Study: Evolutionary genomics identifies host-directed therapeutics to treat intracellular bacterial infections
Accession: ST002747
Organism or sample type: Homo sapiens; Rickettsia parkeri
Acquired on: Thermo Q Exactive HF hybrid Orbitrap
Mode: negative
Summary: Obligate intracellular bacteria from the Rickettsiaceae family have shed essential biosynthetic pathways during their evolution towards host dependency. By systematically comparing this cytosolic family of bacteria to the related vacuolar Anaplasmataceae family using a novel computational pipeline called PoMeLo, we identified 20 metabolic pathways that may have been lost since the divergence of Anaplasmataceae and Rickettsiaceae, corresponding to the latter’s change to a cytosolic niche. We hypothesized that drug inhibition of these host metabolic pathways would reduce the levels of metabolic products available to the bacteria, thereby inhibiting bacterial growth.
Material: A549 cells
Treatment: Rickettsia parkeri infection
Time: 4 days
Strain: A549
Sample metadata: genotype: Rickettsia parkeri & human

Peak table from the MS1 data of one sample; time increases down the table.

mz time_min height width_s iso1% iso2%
145.942 1.01 8.9e5 2 - -
240.911 1.01 4.3e5 1 - -
108.936 1.01 3.7e5 1 - -
91.059 1.01 1.8e5 2 - -
156.012 1.01 1.8e5 2 - -
88.004 1.01 1.8e5 5 - -
100.905 1.01 1.6e5 1 - -
101.952 1.01 1.5e5 2 - -
231.945 1.01 1.4e5 2 - -
210.059 1.01 1.1e5 2 - -
88.040 1.01 1.0e5 3 - -
196.894 1.02 3.6e5 2 - -
335.862 1.02 2.4e5 2 - -
78.959 1.02 2.4e5 2 - -
179.903 1.02 1.3e5 2 - -
188.933 1.02 1.0e6 2 - -
336.859 1.02 8.5e5 2 8 23
82.954 1.02 6.2e5 2 - -
164.957 1.02 2.3e5 1 - -
191.928 1.02 2.0e5 2 - -
84.951 1.02 2.0e5 2 - -
197.890 1.02 1.9e5 2 - -
326.830 1.02 1.9e5 2 - -
147.939 1.02 1.7e5 3 - -
225.897 1.02 1.6e5 2 - -
334.864 1.02 1.1e5 3 - -
187.861 1.04 1.1e6 2 - -
158.847 1.04 1.1e6 3 - -
136.910 1.04 9.4e5 2 - -
128.878 1.04 9.2e5 2 - -
203.937 1.04 9.1e5 2 - -
189.858 1.04 6.4e5 2 - -
182.896 1.04 6.3e5 3 - -
166.833 1.04 4.9e5 3 - -
98.949 1.04 4.8e5 3 - -
144.943 1.04 4.4e5 2 - -
349.867 1.04 4.1e5 3 18 16
123.902 1.04 4.1e5 2 - -
215.868 1.04 3.3e5 2 - -
194.924 1.04 3.0e5 3 - -
321.872 1.04 2.9e5 2 - -
138.907 1.04 2.8e5 2 - -
174.865 1.04 2.6e5 2 - -
92.920 1.04 2.2e5 2 - -
148.919 1.04 2.1e5 3 - -
217.865 1.04 2.0e5 3 - -
125.900 1.04 1.6e5 2 - -
141.868 1.04 1.4e5 2 - -
178.904 1.04 1.4e5 3 - -
125.873 1.04 1.1e5 4 - -
258.916 1.04 1.3e6 3 4 13
390.870 1.04 1.0e6 3 32 9
92.928 1.04 9.6e5 3 - -
229.937 1.04 9.6e5 3 - -
289.890 1.04 8.5e5 2 - -
180.973 1.04 7.6e5 2 - -
94.925 1.04 7.1e5 2 - -
104.954 1.04 6.5e5 3 - -
223.900 1.04 6.0e5 2 - -
138.860 1.04 5.8e5 2 - -
233.930 1.04 5.4e5 3 - -
207.837 1.04 5.3e5 4 - -
326.903 1.04 5.1e5 3 - -
248.960 1.04 4.9e5 2 - -
248.887 1.04 4.1e5 3 - -
87.009 1.04 3.9e5 17 - -
339.911 1.04 3.5e5 2 - -
430.862 1.04 3.5e5 2 - -
339.838 1.04 3.4e5 2 - -
186.934 1.04 3.4e5 2 - -
367.906 1.04 3.3e5 2 - -
161.842 1.04 3.1e5 3 - -
360.881 1.04 3.0e5 2 - -
412.852 1.04 2.9e5 2 - -
188.942 1.04 2.8e5 2 - -
177.913 1.04 2.6e5 2 - -
291.887 1.04 2.5e5 1 - -
99.926 1.04 2.5e5 2 - -
238.932 1.04 2.5e5 1 - -
384.860 1.04 2.4e5 1 - -
417.855 1.04 2.2e5 2 - -
101.024 1.04 2.1e5 17 - -
352.846 1.04 2.0e5 2 - -
157.931 1.04 1.9e5 3 - -
111.020 1.04 1.8e5 3 - -
329.883 1.04 1.8e5 1 - -
297.925 1.04 1.6e5 3 - -
344.864 1.04 1.6e5 2 - -
493.819 1.04 1.6e5 3 - -
222.903 1.04 1.5e5 2 - -
408.881 1.04 1.5e5 3 - -
163.908 1.04 1.3e5 1 - -
521.814 1.04 1.3e5 3 - -
475.810 1.04 1.3e5 2 - -
407.826 1.04 1.2e5 2 - -
185.947 1.04 1.2e5 2 - -
341.835 1.04 1.1e5 3 - -
311.843 1.04 1.1e5 2 - -
170.024 1.04 1.1e5 1 - -
142.944 1.04 1.0e5 3 - -
152.035 1.05 9.8e5 1 - -
197.020 1.05 4.1e5 1 - -
316.874 1.05 2.3e5 3 - -
394.891 1.05 2.1e5 3 - -
128.959 1.05 2.1e5 3 - -
268.068 1.05 1.7e5 2 - -
316.948 1.05 1.5e5 1 - -
319.228 1.05 1.5e5 1 - -
227.165 1.05 1.1e5 2 - -
337.206 1.05 1.1e6 2 16 4
297.243 1.05 4.1e5 3 21 -
151.040 1.05 3.0e5 2 - -
361.167 1.05 3.0e5 2 - -
90.989 1.05 2.1e5 4 - -
91.021 1.05 1.5e5 3 - -
308.998 1.05 1.3e5 15 - -
129.976 1.05 1.1e5 4 - -
172.991 1.06 5.0e5 2 - -
109.041 1.06 4.4e5 3 - -
281.212 1.06 3.4e5 2 - -
267.160 1.06 1.5e5 2 - -
279.164 1.07 6.0e5 2 - -
122.036 1.07 3.4e5 2 - -
199.134 1.07 3.1e5 3 - -
90.987 1.07 2.3e5 10 - -
259.001 1.07 2.1e5 15 - -
323.190 1.07 2.0e5 2 - -
291.007 1.07 1.9e5 15 - -
95.025 1.07 1.9e5 4 - -
128.035 1.07 1.5e5 17 - -
279.197 1.07 1.4e5 3 - -
255.822 1.07 1.1e6 2 - -
257.819 1.07 1.0e6 2 - -
155.874 1.07 9.6e5 2 - -
253.145 1.07 8.8e5 2 13 -
187.861 1.07 6.3e5 2 - -
157.872 1.07 5.1e5 2 - -
205.840 1.07 5.1e5 2 - -
144.045 1.07 4.4e5 2 - -
295.228 1.07 2.6e5 3 32 -
106.041 1.07 2.4e5 2 - -
148.071 1.07 1.7e5 2 - -
209.155 1.07 1.7e5 2 - -
239.129 1.07 1.6e5 2 - -
241.144 1.07 1.3e5 4 - -
127.040 1.07 1.3e5 4 - -
249.150 1.07 1.2e5 3 - -
154.014 1.07 1.1e5 2 - -
283.228 1.07 1.1e5 3 - -
299.866 1.07 1.1e5 2 - -
333.135 1.08 8.2e5 2 14 -
277.144 1.08 4.0e5 2 - -
323.107 1.08 3.4e5 2 - -
411.078 1.08 3.2e5 2 - -
130.992 1.08 2.7e5 7 - -
377.161 1.08 2.0e5 2 - -
185.045 1.08 1.7e5 2 - -
211.134 1.08 1.5e5 3 - -
92.025 1.08 1.3e5 3 - -
215.129 1.08 1.2e5 2 - -
185.118 1.08 1.1e5 11 - -
311.223 1.08 1.1e5 4 - -
68.014 1.08 1.1e5 12 - -
135.045 1.09 3.3e5 3 - -
66.287 1.09 2.8e5 2 - -
66.289 1.09 2.2e5 2 - -
452.082 1.09 2.1e5 2 - -
216.822 1.09 1.5e5 3 - -
168.103 1.09 1.2e5 2 - -
89.024 1.10 1.3e6 5 - -
216.883 1.10 8.3e5 2 - -
251.852 1.10 7.1e5 2 - -
301.835 1.10 6.7e5 2 - -
204.859 1.10 6.6e5 2 - -
381.232 1.10 6.1e5 2 - -
203.906 1.10 6.1e5 2 - -
245.817 1.10 5.8e5 2 - -
303.831 1.10 3.6e5 2 - -
210.847 1.10 2.7e5 2 - -
244.909 1.10 2.4e5 2 - -
182.875 1.10 2.4e5 3 - -
91.019 1.10 2.3e5 9 - -
207.854 1.10 2.3e5 2 - -
233.874 1.10 2.1e5 2 - -
285.243 1.10 2.0e5 3 - -
271.893 1.10 1.2e5 2 - -
80.975 1.10 5.9e5 65 - -
193.877 1.10 4.5e5 3 - -
210.867 1.10 4.1e5 3 - -
273.134 1.10 3.9e5 2 - -
186.903 1.10 2.7e5 2 - -
228.070 1.10 2.7e5 17 - -
352.159 1.10 2.6e5 2 - -
82.972 1.10 2.5e5 17 - -
195.874 1.10 1.7e5 3 - -
215.093 1.10 1.7e5 3 - -
236.105 1.10 1.6e5 2 - -
212.864 1.10 1.5e5 3 - -
278.828 1.11 9.1e5 3 - -
222.811 1.11 7.7e5 3 - -
187.842 1.11 7.2e5 3 - -
280.825 1.11 5.7e5 3 - -
181.853 1.11 4.6e5 3 - -
228.846 1.11 4.4e5 3 - -
533.292 1.11 3.9e5 2 - -
197.118 1.11 2.8e5 2 - -
230.843 1.11 2.6e5 3 - -
329.153 1.11 2.5e5 2 - -
227.129 1.11 2.1e5 7 20 -
282.822 1.11 1.4e5 3 33 -
367.216 1.11 1.4e5 2 - -
523.263 1.11 1.2e5 2 - -
257.140 1.11 1.2e5 2 - -
202.847 1.11 1.0e5 2 - -
171.103 1.12 4.9e5 3 - -
121.913 1.12 1.0e5 3 - -
241.181 1.12 1.0e5 3 - -
155.874 1.13 1.1e6 3 - -
297.243 1.13 8.4e5 3 17 -
375.242 1.13 7.5e5 2 18 35
157.872 1.13 6.2e5 3 - -
299.259 1.13 5.7e5 3 16 -
211.098 1.13 2.8e5 2 - -
402.261 1.13 1.9e5 2 - -
213.113 1.13 1.8e5 5 - -
239.129 1.13 1.8e5 3 - -
426.968 1.13 1.7e5 2 - -
159.869 1.13 1.5e5 3 - -
183.103 1.13 1.5e5 5 - -
273.017 1.13 1.4e5 15 - -
297.153 1.13 1.3e5 4 - -
257.103 1.13 1.3e5 3 - -
407.253 1.13 1.2e5 2 - -
453.259 1.13 1.1e5 2 - -
229.181 1.13 1.0e5 4 - -
425.258 1.14 2.6e5 2 - -
243.197 1.14 2.2e5 6 - -
194.988 1.14 2.1e5 16 - -
169.087 1.14 2.0e5 11 - -
227.093 1.14 1.3e5 4 - -
229.144 1.14 4.7e5 3 - -
127.015 1.14 3.0e5 2 - -
213.015 1.14 2.2e5 3 - -
313.239 1.14 1.6e5 3 - -
276.992 1.14 1.3e5 15 - -
269.212 1.15 8.3e5 3 17 -
307.205 1.15 2.0e5 3 - -
387.194 1.16 3.3e5 2 - -
215.165 1.16 3.1e5 3 - -
333.207 1.16 1.7e5 2 - -
160.987 1.16 1.4e5 2 - -
299.223 1.16 1.1e5 3 - -
389.191 1.16 1.0e5 2 - -
173.118 1.17 7.6e5 3 - -
182.009 1.17 7.1e5 2 - -
199.098 1.17 7.0e5 3 13 -
163.040 1.17 4.8e5 2 - -
257.212 1.17 4.4e5 2 - -
311.186 1.17 2.7e5 2 - -
149.024 1.17 1.9e5 2 - -
315.254 1.17 1.8e5 2 - -
371.060 1.17 1.2e5 2 - -
160.804 1.17 1.2e5 6 - -
255.197 1.17 1.1e5 3 - -
106.041 1.17 1.0e5 2 - -
132.868 1.17 1.0e6 8 - -
136.863 1.17 3.3e5 8 - -
273.134 1.17 2.6e5 3 - -
197.082 1.17 2.3e5 4 - -
201.150 1.17 2.1e5 3 - -
255.087 1.17 1.8e5 3 - -
209.004 1.17 1.7e5 12 - -
479.284 1.17 1.4e5 3 - -
201.113 1.17 1.4e5 2 - -
213.150 1.17 1.3e5 2 - -
227.979 1.17 1.2e5 2 - -
205.840 1.18 4.9e5 11 - -
285.207 1.18 4.2e5 3 - -
259.119 1.18 2.0e5 3 - -
217.865 1.18 1.5e5 11 - -
349.202 1.18 1.5e5 2 - -
136.040 1.18 1.5e5 2 - -
108.045 1.18 1.4e5 2 - -
469.284 1.18 1.1e5 2 - -
172.868 1.19 3.8e5 10 - -
143.071 1.19 1.7e5 7 - -
265.851 1.19 1.5e5 9 - -
371.244 1.19 1.5e5 2 - -
98.025 1.19 1.1e5 3 - -
329.270 1.19 1.0e5 2 - -
173.082 1.20 4.0e5 2 - -
126.881 1.20 3.0e5 9 - -
254.031 1.20 1.5e5 2 - -
215.129 1.20 1.4e5 3 - -
271.192 1.20 3.6e5 3 - -
231.087 1.20 1.2e5 3 - -
149.037 1.20 1.1e5 2 - -
61.988 1.21 1.2e6 17 - -
158.847 1.21 4.0e5 10 - -
157.087 1.21 2.8e5 3 - -
166.833 1.21 2.4e5 9 - -
91.020 1.21 2.1e5 7 - -
141.056 1.21 1.8e5 4 - -
193.087 1.21 1.7e5 3 - -
198.023 1.21 1.6e5 3 - -
209.834 1.21 1.6e5 12 - -
159.007 1.21 1.3e5 6 - -
283.191 1.21 1.3e5 2 - -
185.082 1.22 8.8e5 5 10 -
134.865 1.22 7.7e5 8 - -
189.858 1.22 6.5e5 11 - -
170.871 1.22 6.0e5 10 - -
270.026 1.22 5.5e5 3 - -
167.002 1.22 5.0e5 3 - -
195.139 1.22 4.8e5 2 - -
164.900 1.22 3.8e5 2 - -
176.998 1.22 3.6e5 3 - -
257.139 1.22 3.5e5 2 - -
94.995 1.22 2.7e5 15 - -
155.071 1.22 2.2e5 2 - -
122.025 1.22 1.8e5 3 - -
75.009 1.22 1.7e5 15 - -
126.056 1.22 1.5e5 3 - -
320.061 1.22 1.4e5 2 - -
341.004 1.22 1.2e5 15 - -
141.868 1.22 1.1e5 7 - -
241.108 1.22 1.0e5 3 - -
187.861 1.22 8.9e5 11 - -
225.017 1.22 8.7e5 2 - -
257.176 1.22 7.3e5 2 16 -
441.253 1.22 6.9e5 2 21 -
127.076 1.22 6.5e5 3 8 -
115.921 1.22 6.3e5 19 - -
343.213 1.22 4.9e5 2 20 -
235.926 1.22 3.2e5 16 - -
146.987 1.22 2.6e5 2 - -
233.155 1.22 2.4e5 17 21 -
128.878 1.22 2.2e5 9 - -
241.011 1.22 2.0e5 16 - -
253.145 1.22 1.8e5 2 - -
201.077 1.22 1.4e5 3 - -
269.176 1.22 1.2e5 3 - -
323.014 1.22 1.2e5 15 - -
93.008 1.22 1.2e5 17 - -
289.129 1.22 1.2e5 3 - -
255.822 1.23 1.2e6 11 - -
257.819 1.23 1.1e6 11 - -
207.837 1.23 4.5e5 11 - -
187.134 1.23 4.3e5 4 - -
259.816 1.23 3.9e5 11 - -
226.995 1.23 2.5e5 6 - -
91.019 1.23 2.1e5 3 - -
219.845 1.23 1.4e5 10 - -
193.051 1.23 1.3e5 2 - -
165.056 1.23 1.1e5 2 - -
267.848 1.23 1.1e5 9 - -
185.050 1.24 5.7e5 2 - -
91.006 1.24 1.7e5 3 - -
148.965 1.24 1.7e5 3 - -
407.187 1.24 1.5e5 3 - -
231.124 1.24 1.5e5 3 - -
85.030 1.24 1.4e5 2 - -
183.066 1.24 3.2e5 4 - -
329.197 1.24 1.6e5 2 - -
312.254 1.24 1.5e5 2 - -
159.066 1.24 1.5e5 4 - -
287.223 1.24 1.4e5 3 - -
265.142 1.24 1.3e5 2 - -
127.001 1.24 1.1e5 12 - -
145.087 1.25 1.2e6 2 5 -
187.097 1.25 4.0e5 4 - -
125.061 1.25 2.9e5 2 - -
385.253 1.25 2.1e5 2 - -
273.134 1.25 1.8e5 3 - -
188.998 1.25 1.0e5 7 - -
224.803 1.26 4.9e5 3 - -
100.934 1.26 4.6e5 20 - -
169.051 1.26 3.7e5 3 - -
226.801 1.26 3.6e5 3 - -
485.279 1.26 2.5e5 2 - -
173.926 1.26 1.4e5 11 - -
159.103 1.27 1.1e6 2 9 -
284.223 1.27 8.6e5 2 16 -
315.181 1.27 5.6e5 3 18 -
393.172 1.27 3.3e5 2 - -
92.996 1.27 3.1e5 2 - -
471.114 1.27 1.5e5 2 - -
273.967 1.27 1.5e5 2 - -
383.143 1.27 1.0e5 2 - -
287.747 1.27 1.2e6 2 - -
289.744 1.27 1.1e6 2 - -
318.737 1.27 1.0e6 2 - -
229.144 1.27 8.0e5 2 14 -
144.923 1.27 4.1e5 19 - -
279.797 1.27 4.0e5 2 - -
256.772 1.27 3.6e5 2 - -
347.758 1.27 3.6e5 2 - -
291.741 1.27 3.4e5 2 - -
313.839 1.27 2.2e5 2 - -
272.835 1.27 2.1e5 2 - -
